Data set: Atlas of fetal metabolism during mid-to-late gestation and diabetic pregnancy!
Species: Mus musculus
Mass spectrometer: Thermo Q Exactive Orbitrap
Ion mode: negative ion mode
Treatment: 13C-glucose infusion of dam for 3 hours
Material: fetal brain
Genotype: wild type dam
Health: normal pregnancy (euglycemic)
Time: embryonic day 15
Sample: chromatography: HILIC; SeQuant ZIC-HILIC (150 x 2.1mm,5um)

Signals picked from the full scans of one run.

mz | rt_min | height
344.0738 | 6.76 | 8.5e4
288.9079 | 6.76 | 8.1e4
321.0477 | 6.76 | 7.8e4
364.9834 | 6.76 | 6.7e4
418.1104 | 6.76 | 6.6e4
245.0060 | 6.76 | 6.3e4
134.8930 | 6.76 | 6.0e4
262.0731 | 6.76 | 5.8e4
232.9232 | 6.76 | 5.8e4
206.0478 | 6.76 | 5.8e4
216.0497 | 6.76 | 5.7e4
363.0209 | 6.76 | 5.6e4
132.0650 | 6.76 | 5.5e4
263.0873 | 6.76 | 5.2e4
390.9798 | 6.76 | 5.0e4
285.0445 | 6.76 | 4.7e4
246.0188 | 6.76 | 4.6e4
211.9300 | 6.76 | 4.5e4
269.0141 | 6.76 | 4.1e4
382.9940 | 6.76 | 4.1e4
293.9960 | 6.76 | 3.9e4
174.0069 | 6.76 | 3.9e4
318.0622 | 6.76 | 3.9e4
184.0803 | 6.76 | 3.8e4
381.0828 | 6.76 | 3.5e4
378.0957 | 6.76 | 3.4e4
191.0273 | 6.76 | 3.4e4
373.0972 | 6.76 | 3.1e4
229.0310 | 6.76 | 2.7e4
228.9558 | 6.76 | 2.7e4
371.9725 | 6.76 | 2.6e4
212.9271 | 6.76 | 2.4e4
72.0075 | 6.81 | 2.3e5
170.9953 | 6.81 | 2.1e5
192.0498 | 6.81 | 2.1e5
74.0232 | 6.81 | 1.9e5
87.0071 | 6.81 | 1.8e5
276.0938 | 6.81 | 1.7e5
395.0107 | 6.81 | 1.6e5
381.0295 | 6.81 | 1.4e5
308.1142 | 6.81 | 1.4e5
247.0393 | 6.81 | 1.3e5
300.0007 | 6.81 | 1.2e5
195.0390 | 6.81 | 1.2e5
329.1370 | 6.81 | 9.9e4
158.0419 | 6.81 | 9.8e4
318.0110 | 6.81 | 8.3e4
270.0278 | 6.81 | 8.2e4
245.0939 | 6.81 | 7.1e4
391.1342 | 6.81 | 6.9e4
274.1762 | 6.81 | 6.6e4
210.0323 | 6.81 | 6.4e4
247.0493 | 6.81 | 6.4e4
306.1488 | 6.81 | 6.3e4
140.0312 | 6.81 | 5.7e4
300.1190 | 6.81 | 4.6e4
202.0317 | 6.81 | 4.6e4
344.1084 | 6.81 | 4.4e4
222.0233 | 6.81 | 4.0e4
182.0208 | 6.81 | 3.8e4
319.0020 | 6.81 | 3.7e4
226.9535 | 6.81 | 3.7e4
195.0860 | 6.81 | 3.7e4
176.0550 | 6.81 | 3.7e4
191.0375 | 6.81 | 3.0e4
215.0549 | 6.81 | 2.6e4
208.0450 | 6.81 | 2.6e4
482.1139 | 6.81 | 2.5e4
112.0105 | 6.81 | 2.3e4
72.9915 | 6.81 | 2.2e4
381.0707 | 6.87 | 2.2e5
377.0003 | 6.87 | 2.1e5
391.1078 | 6.87 | 2.1e5
146.0442 | 6.87 | 1.7e5
118.0152 | 6.87 | 1.6e5
431.1023 | 6.87 | 1.2e5
201.0697 | 6.87 | 1.1e5
256.0484 | 6.87 | 1.1e5
369.0146 | 6.87 | 1.1e5
198.0597 | 6.87 | 1.1e5
328.1234 | 6.87 | 9.7e4
226.9593 | 6.87 | 8.3e4
377.1287 | 6.87 | 7.0e4
449.1127 | 6.87 | 7.0e4
398.0970 | 6.87 | 6.3e4
405.1232 | 6.87 | 5.7e4
405.0868 | 6.87 | 5.5e4
341.0709 | 6.87 | 5.4e4
119.0464 | 6.87 | 5.4e4
376.0038 | 6.87 | 5.3e4
209.0653 | 6.87 | 5.3e4
226.9036 | 6.87 | 5.2e4
321.0001 | 6.87 | 4.7e4
395.0620 | 6.87 | 4.5e4
190.9904 | 6.87 | 4.5e4
229.0823 | 6.87 | 4.2e4
298.1130 | 6.87 | 4.0e4
88.0024 | 6.87 | 3.9e4
413.1093 | 6.87 | 3.8e4
313.0028 | 6.87 | 3.5e4
118.0562 | 6.87 | 3.3e4
179.0178 | 6.87 | 2.9e4
309.0926 | 6.92 | 1.9e5
401.0555 | 6.92 | 1.6e5
443.1191 | 6.92 | 1.4e5
182.9368 | 6.92 | 1.2e5
149.0439 | 6.92 | 1.1e5
231.0974 | 6.92 | 1.0e5
433.1113 | 6.92 | 8.5e4
302.0719 | 6.92 | 7.7e4
177.0391 | 6.92 | 7.5e4
366.1196 | 6.92 | 7.3e4
357.0659 | 6.92 | 5.4e4
429.1502 | 6.92 | 5.2e4
386.0924 | 6.92 | 5.2e4
184.9331 | 6.92 | 3.8e4
143.0334 | 6.92 | 3.4e4
195.0688 | 6.92 | 3.2e4
187.0709 | 6.92 | 2.8e4
190.0308 | 6.97 | 2.0e5
306.0851 | 6.97 | 1.7e5
314.0176 | 6.97 | 1.7e5
521.0310 | 6.97 | 1.5e5
334.0800 | 6.97 | 1.0e5
369.0656 | 6.97 | 5.7e4
195.0318 | 6.97 | 3.3e4
320.0642 | 7.03 | 2.0e5
96.9758 | 7.03 | 8.9e4
168.0416 | 7.03 | 8.5e4
118.0340 | 7.03 | 4.9e4
999.1063 | 7.08 | 1.5e5
254.0329 | 7.08 | 9.7e4
124.0790 | 7.08 | 5.9e4
184.9879 | 7.08 | 4.1e4
248.9818 | 7.13 | 2.1e5
751.0742 | 7.13 | 1.4e5
249.0102 | 7.13 | 1.2e5
207.9884 | 7.13 | 9.9e4
272.9987 | 7.13 | 9.6e4
299.1000 | 7.13 | 9.2e4
253.0124 | 7.13 | 8.7e4
149.9851 | 7.13 | 7.4e4
756.1517 | 7.13 | 7.4e4
249.0756 | 7.13 | 6.6e4
811.5852 | 7.13 | 6.2e4
152.9942 | 7.13 | 4.6e4
78.9568 | 7.13 | 3.7e4
272.0433 | 7.13 | 3.7e4
167.9957 | 7.18 | 1.5e5
880.1468 | 7.18 | 1.3e5
182.9904 | 7.18 | 1.2e5
106.9791 | 7.18 | 1.1e5
334.0436 | 7.18 | 1.1e5
125.9641 | 7.18 | 1.1e5
226.0473 | 7.18 | 1.0e5
126.0394 | 7.18 | 8.5e4
81.9512 | 7.18 | 8.4e4
88.0284 | 7.18 | 8.2e4
128.0060 | 7.18 | 7.2e4
93.9711 | 7.18 | 5.8e4
304.0693 | 7.18 | 5.8e4
302.0997 | 7.18 | 5.2e4
329.1228 | 7.18 | 4.7e4
112.9862 | 7.23 | 1.7e5
278.9973 | 7.23 | 1.6e5
182.9338 | 7.23 | 9.5e4
116.0336 | 7.23 | 8.0e4
242.0787 | 7.23 | 5.7e4
88.0476 | 7.27 | 2.2e5
88.0297 | 7.27 | 1.8e5
88.0424 | 7.27 | 1.5e5
596.0826 | 7.27 | 1.4e5
423.0936 | 7.27 | 1.3e5
761.1870 | 7.27 | 1.3e5
721.0971 | 7.27 | 9.0e4
886.2018 | 7.27 | 8.8e4
402.1627 | 7.27 | 8.6e4
119.9743 | 7.27 | 8.5e4
79.9538 | 7.27 | 6.1e4
173.0439 | 7.27 | 3.8e4
88.0168 | 7.32 | 2.1e5
130.0768 | 7.32 | 2.1e5
299.0308 | 7.32 | 2.0e5
277.0577 | 7.32 | 1.9e5
130.0554 | 7.32 | 1.8e5
236.0036 | 7.32 | 1.7e5
145.0793 | 7.32 | 1.6e5
88.0603 | 7.32 | 1.5e5
130.0990 | 7.32 | 1.4e5
425.0523 | 7.32 | 1.2e5
88.0412 | 7.32 | 1.2e5
556.1209 | 7.32 | 1.1e5
382.0613 | 7.32 | 1.1e5
201.0198 | 7.32 | 1.0e5
182.8969 | 7.32 | 9.6e4
311.0610 | 7.32 | 7.4e4
130.0130 | 7.32 | 7.3e4
78.9566 | 7.32 | 7.3e4
89.0359 | 7.32 | 6.8e4
88.0442 | 7.32 | 6.3e4
